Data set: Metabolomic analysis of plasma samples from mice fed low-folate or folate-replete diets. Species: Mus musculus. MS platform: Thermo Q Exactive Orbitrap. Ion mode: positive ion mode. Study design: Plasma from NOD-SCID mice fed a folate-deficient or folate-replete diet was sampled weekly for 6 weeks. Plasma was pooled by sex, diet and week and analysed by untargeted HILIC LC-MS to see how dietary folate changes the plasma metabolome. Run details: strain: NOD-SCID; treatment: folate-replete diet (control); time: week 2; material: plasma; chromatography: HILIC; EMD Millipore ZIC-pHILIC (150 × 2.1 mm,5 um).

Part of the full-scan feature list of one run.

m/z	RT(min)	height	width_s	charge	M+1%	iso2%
963.471	7.53	2.1e5	13	-	-	-
107.632	7.53	1.5e5	17	-	-	-
107.595	7.53	1.1e5	8	-	-	-
219.196	7.53	9.1e4	9	-	-	-
116.038	7.54	9.9e5	6	-	-	-
160.097	7.54	9.0e5	13	-	-	-
871.726	7.54	5.7e5	9	-	-	-
892.861	7.54	5.2e5	34	-	-	-
969.474	7.54	4.6e5	18	-	-	-
966.573	7.54	2.3e5	17	-	-	-
107.607	7.54	1.8e5	26	-	-	-
928.016	7.54	1.7e5	12	-	-	-
107.644	7.54	1.5e5	13	-	-	-
962.365	7.54	1.5e5	6	-	-	-
84.508	7.54	1.2e5	9	-	-	-
453.234	7.56	2.3e5	14	-	-	-
224.113	7.56	1.7e5	19	-	-	-
107.830	7.56	1.1e5	5	-	-	-
217.155	7.58	7.9e5	11	-	-	-
217.118	7.58	4.6e5	24	-	-	-
963.691	7.58	3.2e5	12	-	-	-
877.108	7.58	2.4e5	13	-	-	-
84.081	7.58	1.9e5	13	-	-	-
172.153	7.58	1.2e5	19	-	-	-
404.148	7.58	1.2e5	30	-	-	-
217.107	7.58	1.1e5	9	-	-	-
211.105	7.60	4.9e5	11	-	-	-
241.155	7.60	4.0e5	17	-	-	-
143.082	7.60	2.4e5	18	-	-	-
126.091	7.62	3.1e5	12	-	-	-
927.796	7.62	3.0e5	14	-	-	-
141.066	7.62	2.8e5	16	-	-	-
182.071	7.62	2.3e5	14	-	-	-
251.054	7.62	1.9e5	32	-	-	-
95.024	7.62	1.5e5	7	-	-	-
107.830	7.62	1.2e5	9	-	-	-
311.121	7.62	1.2e5	14	-	-	-
175.058	7.64	1.5e5	7	-	-	-
226.045	7.66	9.9e5	19	-	-	-
988.373	7.66	4.2e5	7	-	-	-
872.326	7.66	3.9e5	7	-	-	-
212.081	7.66	2.3e5	17	-	-	-
107.595	7.66	1.5e5	8	-	-	-
973.696	7.66	1.3e5	12	-	-	-
242.019	7.66	1.1e5	11	-	-	-
158.118	7.66	1.1e5	11	-	-	-
797.249	7.68	5.5e5	16	1	64	-
966.473	7.68	3.2e5	24	-	-	-
183.078	7.68	2.9e5	14	-	-	-
113.035	7.68	2.6e5	12	-	-	-
182.018	7.68	1.8e5	11	-	-	-
964.245	7.68	1.6e5	7	-	-	-
164.071	7.68	1.5e5	8	-	-	-
206.081	7.68	1.3e5	8	-	-	-
189.148	7.68	1.1e5	8	-	-	-
219.134	7.70	8.9e5	12	-	-	-
118.065	7.70	8.8e5	14	-	-	-
103.955	7.70	4.6e5	62	-	-	-
129.092	7.70	2.6e5	15	-	-	-
966.582	7.70	2.0e5	6	-	-	-
437.133	7.70	1.5e5	15	-	-	-
145.087	7.70	1.4e5	8	-	-	-
871.825	7.72	1.0e6	16	-	-	-
121.065	7.72	6.3e5	14	-	-	-
204.063	7.72	5.6e5	13	-	-	-
236.073	7.72	4.8e5	58	-	-	-
91.054	7.72	4.4e5	14	-	-	-
963.580	7.72	3.1e5	9	-	-	-
84.285	7.72	2.6e5	25	-	-	-
223.108	7.72	2.6e5	12	-	-	-
732.552	7.72	2.5e5	18	-	-	-
107.620	7.72	2.0e5	24	-	-	-
948.130	7.72	2.0e5	12	-	-	-
807.276	7.72	2.0e5	9	-	-	-
794.571	7.72	2.0e5	11	-	-	-
429.100	7.72	1.8e5	7	-	-	-
77.038	7.72	1.5e5	8	-	-	-
107.842	7.72	1.5e5	14	-	-	-
107.049	7.72	1.4e5	12	-	-	-
970.031	7.74	9.1e5	32	-	-	-
173.082	7.74	5.6e5	12	-	-	-
144.096	7.74	5.3e5	14	-	-	-
137.060	7.74	4.9e5	13	-	-	-
971.363	7.74	4.7e5	8	-	-	-
95.049	7.74	4.6e5	11	-	-	-
793.935	7.74	3.9e5	20	-	-	-
289.139	7.74	3.2e5	14	-	-	-
988.701	7.74	2.7e5	7	-	-	-
260.059	7.74	1.8e5	11	-	-	-
107.645	7.74	1.7e5	6	-	-	-
171.090	7.74	1.4e5	13	-	-	-
126.073	7.74	1.1e5	6	-	-	-
362.138	7.76	3.4e5	30	-	-	-
988.815	7.76	3.3e5	6	-	-	-
965.358	7.76	3.2e5	20	-	-	-
966.807	7.76	3.2e5	34	-	-	-
876.551	7.76	2.7e5	13	-	-	-
963.467	7.76	2.4e5	13	3	120	-
87.399	7.76	2.0e5	12	-	-	-
948.354	7.76	1.9e5	16	-	-	-
124.039	7.76	1.8e5	6	-	-	-
129.064	7.76	1.7e5	14	-	-	-
155.071	7.76	1.5e5	11	-	-	-
790.620	7.76	1.5e5	15	-	-	-
107.830	7.76	1.4e5	13	-	-	-
927.351	7.78	6.6e5	11	-	-	-
966.694	7.78	4.6e5	6	-	-	-
892.717	7.78	4.5e5	12	-	-	-
107.632	7.78	2.0e5	7	-	-	-
165.048	7.78	1.6e5	11	-	-	-
227.048	7.78	1.5e5	6	-	-	-
172.153	7.78	1.3e5	8	-	-	-
871.725	7.80	7.8e5	9	2	81	-
874.230	7.80	4.8e5	5	-	-	-
963.589	7.80	1.7e5	8	-	-	-
971.252	7.82	5.7e5	25	-	-	-
972.033	7.82	3.7e5	12	-	-	-
873.031	7.82	2.7e5	6	-	-	-
876.662	7.82	2.3e5	8	-	-	-
860.922	7.82	1.7e5	12	-	-	-
84.396	7.82	1.3e5	30	-	-	-
794.117	7.84	8.9e5	14	-	-	-
212.105	7.84	5.0e5	36	-	-	-
743.693	7.84	2.2e5	7	-	-	-
167.081	7.84	1.3e5	8	-	-	-
927.571	7.86	4.0e5	13	-	-	-
128.071	7.86	1.7e5	16	-	-	-
107.818	7.86	1.4e5	28	-	-	-
972.256	7.88	6.8e5	17	-	-	-
972.808	7.88	6.4e5	13	-	-	-
972.698	7.88	6.3e5	13	-	-	-
875.829	7.88	4.7e5	15	-	-	-
783.630	7.88	4.3e5	28	-	-	-
783.881	7.88	2.1e5	20	-	-	-
133.061	7.88	2.1e5	14	-	-	-
180.069	7.88	1.8e5	11	-	-	-
794.208	7.90	7.3e5	25	-	-	-
291.118	7.90	6.8e5	13	-	-	-
173.154	7.90	2.3e5	18	-	-	-
875.630	7.92	7.0e5	15	-	-	-
794.298	7.92	6.5e5	20	-	-	-
161.092	7.92	4.6e5	11	-	-	-
708.323	7.92	2.5e5	9	-	-	-
975.578	7.92	2.5e5	17	-	-	-
115.050	7.92	2.5e5	14	-	-	-
188.139	7.92	2.2e5	15	-	-	-
972.589	7.94	8.0e5	6	-	-	-
973.029	7.94	5.8e5	13	-	-	-
794.390	7.94	5.7e5	21	-	-	-
445.165	7.94	4.8e5	72	-	-	-
968.027	7.94	4.0e5	22	-	-	-
874.129	7.94	3.4e5	35	-	-	-
715.667	7.94	2.7e5	13	-	-	-
875.728	7.96	9.4e5	6	-	-	-
972.367	7.96	7.2e5	13	-	-	-
972.478	7.96	7.1e5	13	-	-	-
423.183	7.96	2.6e5	56	-	-	-
102.091	7.96	2.3e5	14	-	-	-
205.086	7.96	2.1e5	15	-	-	-
875.031	7.98	9.4e5	18	2	148	-
872.026	7.98	9.3e5	12	-	-	-
794.025	7.98	8.8e5	8	-	-	-
871.626	7.98	5.9e5	26	2	123	-
972.920	7.98	5.4e5	18	-	-	-
826.101	7.98	4.9e5	11	-	-	-
215.139	7.98	3.6e5	14	-	-	-
144.066	7.98	2.8e5	21	-	-	-
123.040	7.98	2.3e5	50	-	-	-
963.917	7.98	2.1e5	12	-	-	-
251.054	7.98	1.9e5	44	-	-	-
107.620	7.98	1.8e5	13	-	-	-
162.060	8.00	5.0e5	10	-	-	-
969.363	8.00	4.6e5	14	-	-	-
969.473	8.00	3.8e5	12	-	-	-
290.160	8.00	2.6e5	7	-	-	-
150.058	8.00	2.3e5	15	-	-	-
708.612	8.00	2.2e5	17	-	-	-
248.170	8.00	1.8e5	32	-	-	-
971.030	8.02	9.0e5	40	1	41	-
708.231	8.02	5.5e5	5	-	-	-
301.082	8.02	4.5e5	12	-	-	-
775.223	8.02	3.0e5	13	3	96	-
218.114	8.02	3.0e5	14	-	-	-
795.754	8.02	2.3e5	30	-	-	-
874.029	8.04	7.4e5	26	-	-	-
708.181	8.04	5.3e5	10	-	-	-
207.124	8.04	2.2e5	44	-	-	-
266.111	8.06	5.9e5	17	-	-	-
708.086	8.06	3.7e5	10	-	-	-
794.572	8.06	3.1e5	30	-	-	-
144.102	8.06	2.7e5	17	-	-	-
190.119	8.06	1.8e5	10	-	-	-
708.277	8.08	6.8e5	30	-	-	-
676.083	8.08	5.0e5	27	-	-	-
783.881	8.08	2.2e5	8	-	-	-
971.364	8.08	1.8e5	10	-	-	-
198.124	8.10	2.2e5	12	-	-	-
212.081	8.10	1.9e5	18	-	-	-
874.227	8.10	1.6e5	11	-	-	-
676.356	8.12	3.8e5	24	-	-	-
128.954	8.12	3.6e5	27	-	-	-
927.353	8.12	2.5e5	10	-	-	-
674.899	8.12	1.9e5	18	-	-	-
876.227	8.12	1.7e5	6	-	-	-
199.181	8.12	1.5e5	6	-	-	-
893.291	8.12	1.3e5	10	-	-	-
212.105	8.14	4.7e5	17	-	-	-
344.134	8.14	3.7e5	12	-	-	-
675.991	8.14	2.7e5	20	-	-	-
646.819	8.14	2.6e5	17	-	-	-
303.119	8.14	2.2e5	7	-	-	-
277.089	8.14	1.3e5	7	-	-	-
708.324	8.16	6.4e5	26	-	-	-
973.140	8.16	3.3e5	43	-	-	-
206.045	8.16	2.0e5	21	-	-	-
111.055	8.16	1.5e5	7	-	-	-
173.154	8.16	1.4e5	25	-	-	-
414.226	8.16	1.4e5	5	-	-	-
743.842	8.18	5.2e5	11	-	-	-
676.265	8.18	4.5e5	17	-	-	-
708.469	8.18	3.6e5	12	-	-	-
782.885	8.18	3.2e5	15	-	-	-
645.513	8.18	1.6e5	7	-	-	-
197.090	8.20	9.1e5	12	-	-	-
130.086	8.20	7.2e5	19	-	-	-
112.076	8.20	5.0e5	12	-	-	-
874.753	8.20	3.3e5	27	-	-	-
869.225	8.20	2.2e5	9	-	-	-
646.907	8.20	2.1e5	24	-	-	-
876.130	8.20	1.9e5	12	-	-	-
148.097	8.22	8.1e5	15	-	-	-
676.128	8.22	6.3e5	25	-	-	-
708.373	8.22	5.5e5	6	-	-	-
853.621	8.22	2.5e5	13	-	-	-
889.832	8.22	2.5e5	11	-	-	-
929.177	8.22	2.0e5	12	-	-	-
84.081	8.22	1.9e5	11	-	-	-
100.076	8.22	1.6e5	47	-	-	-
147.984	8.22	1.2e5	7	-	-	-
646.950	8.24	2.7e5	15	-	-	-
972.143	8.24	2.6e5	17	-	-	-
793.934	8.24	2.5e5	18	-	-	-
715.976	8.24	1.6e5	11	-	-	-
782.779	8.26	6.9e5	10	-	-	-
708.134	8.26	3.3e5	18	-	-	-
74.024	8.26	3.0e5	11	-	-	-
973.254	8.26	2.0e5	11	-	-	-
287.184	8.26	2.0e5	13	-	-	-
75.026	8.26	2.0e5	9	-	-	-
150.027	8.26	1.8e5	42	-	-	-
707.322	8.26	1.6e5	11	-	-	-
125.090	8.26	1.2e5	8	-	-	-
743.791	8.28	4.2e5	28	-	-	-
646.732	8.28	4.1e5	15	-	-	-
646.646	8.28	2.7e5	9	-	-	-
826.381	8.28	1.9e5	7	-	-	-
743.690	8.30	6.4e5	19	-	-	-
172.067	8.30	4.1e5	11	-	-	-
782.726	8.30	3.9e5	24	-	-	-
826.267	8.30	2.8e5	7	-	-	-
210.017	8.30	2.6e5	11	-	-	-
874.577	8.30	2.3e5	12	-	-	-
675.946	8.30	2.3e5	19	-	-	-
781.220	8.30	2.3e5	8	-	-	-
204.009	8.30	2.1e5	8	-	-	-
377.141	8.30	2.0e5	9	-	-	-
743.491	8.31	4.3e5	19	-	-	-
794.481	8.31	2.2e5	6	-	-	-
520.275	8.31	2.2e5	14	-	-	-
70.065	8.31	1.6e5	31	-	-	-
154.044	8.31	1.3e5	12	-	-	-
676.173	8.33	5.8e5	18	-	-	-
782.832	8.33	3.9e5	8	-	-	-
826.047	8.33	2.6e5	5	-	-	-
874.634	8.33	2.3e5	27	-	-	-
871.627	8.33	1.7e5	11	-	-	-
242.113	8.33	1.6e5	9	-	-	-
109.101	8.33	1.6e5	40	-	-	-
213.000	8.35	3.2e5	8	-	-	-
269.111	8.35	3.2e5	11	-	-	-
743.893	8.35	2.9e5	27	-	-	-
890.229	8.35	1.9e5	13	-	-	-
676.038	8.37	5.8e5	14	-	-	-
782.939	8.37	5.4e5	7	-	-	-
348.176	8.37	4.3e5	15	-	-	-
708.420	8.37	4.1e5	34	-	-	-
988.700	8.37	3.8e5	21	-	-	-
989.034	8.37	3.2e5	25	-	-	-
826.434	8.37	2.8e5	8	-	-	-
619.868	8.37	2.3e5	9	-	-	-
405.199	8.37	1.9e5	27	-	-	-
790.621	8.37	1.7e5	11	-	-	-
890.029	8.39	4.1e5	11	-	-	-
826.157	8.39	3.7e5	18	-	-	-
803.230	8.39	3.5e5	11	-	-	-
168.077	8.39	3.4e5	11	-	-	-
715.900	8.39	3.2e5	22	-	-	-
890.131	8.39	3.2e5	15	-	-	-
706.798	8.39	3.1e5	7	-	-	-
106.083	8.39	2.6e5	12	-	-	-
106.090	8.39	2.4e5	13	-	-	-
169.036	8.39	2.2e5	9	-	-	-
276.144	8.39	2.1e5	9	-	-	-
809.118	8.39	2.0e5	7	-	-	-
136.022	8.39	1.6e5	25	-	-	-
804.551	8.39	1.1e5	7	-	-	-
204.056	8.41	3.1e5	18	-	-	-
708.468	8.41	3.1e5	7	-	-	-
252.049	8.41	1.5e5	31	-	-	-
241.155	8.41	1.3e5	33	-	-	-
247.058	8.43	5.7e5	11	-	-	-
184.064	8.43	4.4e5	14	-	-	-
743.741	8.43	3.7e5	29	-	-	-
317.174	8.43	3.5e5	18	-	-	-
803.466	8.43	3.2e5	19	-	-	-
853.620	8.43	2.8e5	13	-	-	-
360.213	8.43	2.3e5	18	-	-	-
743.942	8.43	2.1e5	14	-	-	-
972.700	8.43	2.0e5	9	-	-	-
742.292	8.43	1.6e5	8	-	-	-
368.143	8.43	1.5e5	8	-	-	-
775.224	8.43	1.4e5	6	-	-	-
743.641	8.45	6.9e5	20	-	-	-
203.103	8.45	5.6e5	15	-	-	-
889.931	8.45	3.7e5	22	-	-	-
803.349	8.45	3.2e5	22	-	-	-
853.370	8.45	3.0e5	9	-	-	-
383.203	8.45	2.9e5	18	-	-	-
751.444	8.45	2.6e5	16	-	-	-
782.674	8.45	2.4e5	19	-	-	-
181.008	8.45	2.1e5	7	-	-	-
235.092	8.45	1.9e5	6	-	-	-
123.055	8.45	1.7e5	22	-	-	-
227.103	8.45	1.4e5	8	-	-	-
168.138	8.45	1.3e5	18	-	-	-
271.092	8.47	5.8e5	11	-	-	-
743.591	8.47	5.5e5	32	-	-	-
744.727	8.47	3.0e5	22	-	-	-
710.876	8.47	2.3e5	11	-	-	-
989.146	8.47	1.9e5	25	-	-	-
259.092	8.49	9.3e5	9	-	-	-
90.055	8.49	9.0e5	9	-	-	-
203.015	8.49	5.7e5	14	-	-	-
743.542	8.49	5.5e5	5	-	-	-
188.103	8.49	5.4e5	14	-	-	-
988.811	8.49	4.0e5	12	-	-	-
803.171	8.49	3.9e5	11	-	-	-
988.588	8.49	3.7e5	22	3	122	-
181.033	8.49	3.5e5	13	-	-	-
346.161	8.49	2.9e5	13	-	-	-
245.113	8.49	2.1e5	13	-	-	-
674.134	8.49	1.8e5	8	-	-	-
111.055	8.49	1.4e5	18	-	-	-
676.220	8.51	5.4e5	13	-	-	-
744.681	8.51	3.7e5	6	-	-	-
744.632	8.51	3.3e5	8	-	-	-
864.575	8.51	2.0e5	11	-	-	-
126.091	8.51	1.7e5	8	-	-	-
262.129	8.53	4.5e5	9	-	-	-
853.494	8.53	3.6e5	18	-	-	-
972.368	8.53	2.5e5	14	-	-	-
825.987	8.53	2.5e5	13	-	-	-
646.863	8.53	2.4e5	8	-	-	-
991.254	8.53	2.0e5	15	-	-	-
205.118	8.53	1.9e5	12	-	-	-
989.256	8.53	1.8e5	8	-	-	-
176.128	8.53	1.8e5	7	-	-	-
391.960	8.53	1.5e5	15	-	-	-
148.097	8.55	8.6e5	12	-	-	-
219.027	8.55	2.4e5	11	-	-	-
710.785	8.55	2.4e5	11	-	-	-
714.468	8.55	2.4e5	14	-	-	-
134.081	8.57	6.7e5	12	-	-	-
781.861	8.57	3.0e5	16	-	-	-
742.338	8.57	1.9e5	9	-	-	-
318.938	8.59	2.9e5	5	-	-	-
247.140	8.59	2.5e5	7	-	-	-
126.895	8.59	2.0e5	11	-	-	-
803.290	8.59	2.0e5	14	-	-	-
732.552	8.59	1.6e5	19	-	-	-
385.003	8.59	1.5e5	8	-	-	-
781.913	8.61	4.6e5	8	-	-	-
212.081	8.61	3.1e5	15	-	-	-
124.897	8.61	2.1e5	11	-	-	-
159.051	8.61	2.0e5	6	-	-	-
803.582	8.61	1.8e5	11	-	-	-
84.396	8.61	1.0e5	9	-	-	-
781.811	8.63	4.5e5	9	-	-	-
853.432	8.63	3.5e5	16	-	-	-
751.397	8.63	2.4e5	6	-	-	-
781.711	8.63	2.3e5	20	-	-	-
169.036	8.63	2.2e5	8	-	-	-
312.987	8.63	1.5e5	5	-	-	-
313.983	8.65	4.7e5	8	-	-	-
910.463	8.65	3.5e5	14	-	-	-
322.106	8.65	2.7e5	7	-	-	-
715.710	8.65	2.2e5	8	-	-	-
789.307	8.65	1.8e5	11	-	-	-
844.311	8.65	1.8e5	9	-	-	-
380.048	8.67	9.5e5	9	-	-	-
